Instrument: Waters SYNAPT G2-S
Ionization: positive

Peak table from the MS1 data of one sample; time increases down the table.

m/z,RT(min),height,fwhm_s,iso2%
303.158,10.39,1.5e2,14,-
475.303,10.42,4.1e2,14,-
237.181,10.42,4.1e2,19,-
312.323,10.42,2.8e2,15,-
146.974,10.42,2.5e2,26,-
729.338,10.42,2.4e2,9,-
179.102,10.42,2.4e2,13,-
373.185,10.42,2.0e2,15,-
317.138,10.45,4.6e2,9,-
277.179,10.45,3.8e2,12,-
271.262,10.45,3.3e2,15,-
93.967,10.45,2.4e2,32,-
179.063,10.45,1.7e2,22,-
92.959,10.48,2.9e2,106,-
414.144,10.48,2.2e2,22,-
367.266,10.48,2.1e2,21,-
242.884,10.53,2.6e2,22,-
134.063,10.53,1.8e2,11,-
557.357,10.56,3.5e2,10,-
263.161,10.56,2.9e2,43,-
623.403,10.56,2.6e2,12,-
305.211,10.56,2.4e2,30,-
323.164,10.59,3.4e2,19,-
337.210,10.59,2.7e2,19,-
140.956,10.59,2.5e2,22,-
293.174,10.59,2.4e2,22,-
191.101,10.59,2.1e2,38,-
231.117,10.59,1.2e2,13,-
270.097,10.59,1.2e2,19,-
523.188,10.62,5.0e2,9,-
323.148,10.62,4.0e2,8,-
345.204,10.62,3.4e2,19,-
192.140,10.62,3.2e2,32,-
111.961,10.62,3.0e2,52,-
175.106,10.62,3.0e2,55,-
319.188,10.62,2.8e2,19,-
291.194,10.62,2.7e2,9,-
109.962,10.62,2.4e2,26,-
96.965,10.62,2.2e2,12,-
277.215,10.62,2.1e2,19,-
147.111,10.62,2.0e2,34,-
149.090,10.62,1.9e2,9,-
315.121,10.66,4.7e2,8,-
170.091,10.66,4.3e2,19,-
293.171,10.66,2.9e2,16,-
203.103,10.66,2.3e2,12,-
248.860,10.66,2.3e2,22,-
275.124,10.69,3.0e2,16,-
219.135,10.69,2.9e2,43,-
441.304,10.69,2.7e2,13,-
381.194,10.69,2.3e2,10,-
311.219,10.69,2.2e2,16,-
317.049,10.69,2.0e2,23,-
348.989,10.69,1.9e2,17,-
117.063,10.69,1.7e2,16,-
323.184,10.69,1.4e2,8,-
303.119,10.74,3.6e2,16,-
121.094,10.74,3.2e2,12,-
507.267,10.74,2.1e2,16,-
365.208,10.76,4.4e2,34,-
181.103,10.76,3.6e2,49,-
112.960,10.76,3.2e2,103,-
231.135,10.76,2.8e2,13,-
116.969,10.76,2.6e2,32,-
475.307,10.76,2.6e2,14,-
174.084,10.76,2.3e2,14,-
289.216,10.76,1.3e2,26,-
153.122,10.79,4.4e2,27,-
345.208,10.79,2.8e2,33,-
125.966,10.79,2.5e2,61,-
151.142,10.79,2.1e2,15,-
152.056,10.79,1.2e2,16,-
173.149,10.82,4.8e2,15,-
415.127,10.82,4.5e2,11,-
233.073,10.82,4.1e2,43,-
257.098,10.82,4.0e2,11,-
207.169,10.82,3.0e2,30,-
839.331,10.82,2.8e2,15,-
436.356,10.82,2.6e2,27,-
429.249,10.82,2.6e2,30,-
339.159,10.82,2.5e2,34,-
167.138,10.82,2.1e2,38,-
93.063,10.82,2.1e2,27,-
197.149,10.82,2.1e2,37,-
265.141,10.82,2.0e2,16,-
95.966,10.82,1.9e2,25,-
256.083,10.84,4.8e2,14,-
218.151,10.84,4.4e2,39,-
145.948,10.84,2.8e2,27,-
335.223,10.87,3.1e2,16,-
177.108,10.87,2.3e2,46,-
149.090,10.87,1.9e2,22,-
90.500,10.93,4.4e2,101,-
122.065,10.93,3.5e2,23,-
213.108,10.93,2.8e2,25,-
246.859,10.93,2.7e2,28,-
253.178,10.95,3.8e2,11,-
187.144,10.95,3.2e2,11,-
107.079,10.95,2.8e2,48,-
149.126,10.95,2.7e2,46,-
